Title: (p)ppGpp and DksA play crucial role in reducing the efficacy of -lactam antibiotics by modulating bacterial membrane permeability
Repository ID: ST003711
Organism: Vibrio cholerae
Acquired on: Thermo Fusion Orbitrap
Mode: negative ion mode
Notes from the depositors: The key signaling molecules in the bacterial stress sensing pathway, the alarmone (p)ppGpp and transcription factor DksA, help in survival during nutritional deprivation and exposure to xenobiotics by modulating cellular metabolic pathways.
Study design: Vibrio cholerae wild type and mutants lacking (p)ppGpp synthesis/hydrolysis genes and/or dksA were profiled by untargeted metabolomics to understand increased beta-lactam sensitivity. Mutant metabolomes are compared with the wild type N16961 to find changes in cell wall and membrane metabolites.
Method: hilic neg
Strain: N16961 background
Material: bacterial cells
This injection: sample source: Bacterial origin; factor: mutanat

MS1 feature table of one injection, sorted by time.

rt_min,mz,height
8.88,550.814,8.9e3
8.91,376.906,2.1e4
8.91,326.188,5.8e3
8.91,257.240,5.8e3
8.91,177.092,5.6e3
8.94,133.014,5.3e4
8.94,158.082,6.1e3
8.94,125.900,5.7e3
8.97,428.857,7.3e3
9.00,326.111,5.8e3
9.00,584.793,4.8e3
9.02,506.805,7.1e3
9.02,269.249,7.1e3
9.05,98.967,5.4e4
9.05,114.056,6.0e3
9.05,670.755,4.9e3
9.08,108.902,5.5e4
9.08,178.840,1.0e4
9.08,442.826,7.2e3
9.08,202.026,5.4e3
9.11,246.872,7.7e3
9.14,134.047,3.4e4
9.14,155.046,5.4e3
9.14,240.916,5.3e3
9.14,87.020,4.9e3
9.17,272.913,7.0e3
9.20,344.849,1.0e4
9.20,370.891,7.2e3
9.26,129.056,3.9e4
9.26,346.846,8.6e3
9.26,112.023,6.9e3
9.26,132.020,5.6e3
9.29,148.051,4.9e3
9.32,180.840,9.5e3
9.32,270.216,5.2e3
9.35,434.266,1.7e4
9.35,191.020,6.3e3
9.35,147.030,5.1e3
9.41,171.103,3.5e4
9.41,134.047,3.4e4
9.47,311.169,3.2e4
9.50,127.001,4.8e4
9.50,624.746,6.4e3
9.53,654.864,5.7e3
9.56,129.056,3.7e4
9.56,352.862,2.3e4
9.56,522.780,4.9e3
9.59,282.252,7.2e3
9.59,604.783,5.9e3
9.62,157.087,3.3e4
9.62,139.051,5.1e3
9.64,83.025,3.0e4
9.64,514.819,6.4e3
9.64,588.751,6.1e3
9.64,143.978,5.7e3
9.67,187.098,7.1e3
9.67,420.721,5.6e3
9.70,372.813,5.9e3
9.70,96.960,5.6e3
9.70,526.834,5.1e3
9.73,362.938,5.9e3
9.73,173.118,5.0e3
9.76,133.014,4.3e4
9.79,127.001,4.4e4
9.79,368.893,1.6e4
9.79,130.957,5.3e3
9.82,93.009,6.3e3
9.82,230.845,4.9e3
9.85,115.040,4.1e4
9.85,510.860,5.2e3
9.85,164.021,5.1e3
9.85,112.897,4.9e3
9.88,123.902,1.1e4
9.88,86.025,5.3e3
9.91,279.233,6.1e3
9.94,376.945,5.8e3
9.94,352.997,5.3e3
9.97,215.033,4.9e3
10.00,476.863,5.0e3
10.06,127.001,4.0e4
10.06,213.150,6.4e3
10.06,161.945,5.7e3
10.06,460.915,5.4e3
10.09,297.153,1.7e4
10.09,180.840,9.0e3
10.09,410.826,5.8e3
10.12,158.970,3.4e4
10.12,143.071,3.2e4
10.12,85.029,6.9e3
10.12,378.865,5.0e3
10.15,98.967,5.1e4
10.15,110.899,4.3e4
10.15,127.001,3.9e4
10.15,228.848,9.7e3
10.15,155.071,7.3e3
10.15,125.900,5.1e3
10.15,135.031,5.1e3
10.18,312.172,7.3e3
10.21,202.960,6.3e3
10.21,648.791,5.6e3
10.21,144.066,5.0e3
10.24,143.071,3.7e4
10.24,325.184,2.4e4
10.24,322.744,6.7e3
10.29,157.994,5.4e4
10.29,334.838,1.1e4
10.29,165.041,9.0e3
10.29,502.790,6.1e3
10.29,339.200,6.0e3
10.29,387.276,5.4e3
10.29,202.027,4.9e3
10.29,223.020,4.9e3
10.32,450.839,1.3e4
10.32,530.850,5.4e3
10.35,120.928,5.3e3
10.35,392.855,5.0e3
10.35,590.814,4.9e3
10.35,114.056,4.9e3
10.38,180.840,8.5e3
10.41,134.047,3.6e4
10.41,348.786,6.1e3
10.41,132.057,5.1e3
10.41,124.051,5.0e3
10.41,320.747,4.9e3
10.50,236.971,6.6e3
10.50,123.020,5.6e3
10.56,98.967,5.1e4
10.56,306.853,5.4e3
10.56,606.777,5.0e3
10.59,452.836,8.8e3
10.59,272.838,6.5e3
10.62,205.160,6.4e3
10.65,236.861,1.1e4
10.65,265.148,6.0e3
10.65,306.770,4.9e3
10.68,146.046,4.9e3
10.71,149.061,1.8e4
10.71,408.947,5.1e3
10.74,143.071,3.5e4
10.74,82.030,4.8e3
10.77,157.087,3.6e4
10.83,98.967,4.9e4
10.83,223.020,5.0e3
10.85,127.001,3.8e4
10.85,550.795,5.8e3
10.91,143.071,3.6e4
10.94,130.051,7.4e3
11.00,354.859,1.3e4
11.00,458.909,6.2e3
11.06,572.861,9.0e3
11.09,482.761,5.3e3
11.09,144.066,5.2e3
11.09,402.756,5.0e3
11.12,548.816,1.2e4
11.12,135.031,5.6e3
11.21,125.899,5.0e3
11.24,143.071,3.8e4
11.24,252.893,2.4e4
11.24,400.758,5.7e3
11.30,157.123,2.9e4
11.30,238.801,5.4e3
11.30,120.928,5.2e3
11.33,490.915,6.9e3
11.33,588.751,5.0e3
11.33,392.797,5.0e3
11.33,140.035,4.9e3
11.33,352.213,4.8e3
11.33,167.071,4.8e3
11.36,336.778,5.7e3
11.36,121.041,5.4e3
11.36,194.956,4.8e3
11.42,448.847,7.4e3
11.42,87.045,7.0e3
11.44,339.200,5.6e3
11.47,141.092,5.5e3
11.50,127.001,3.9e4
11.50,254.891,5.4e3
11.53,418.326,5.1e3
11.56,161.045,9.5e3
11.59,450.896,5.0e3
11.62,158.970,3.3e4
11.62,424.802,1.0e4
11.62,310.794,4.9e3
11.65,662.767,5.6e3
11.71,151.051,6.1e3
11.77,119.947,5.2e3
11.80,157.087,3.6e4
11.86,180.840,9.2e3
11.86,173.082,5.2e3
11.86,262.955,5.0e3
11.89,588.835,9.0e3
11.95,135.895,5.9e3
11.95,566.770,4.9e3
11.98,112.040,5.6e3
12.01,122.036,7.0e3
12.01,213.186,4.8e3
12.04,106.041,1.9e4
12.04,418.724,5.2e3
12.07,670.838,5.8e3
12.07,215.033,5.3e3
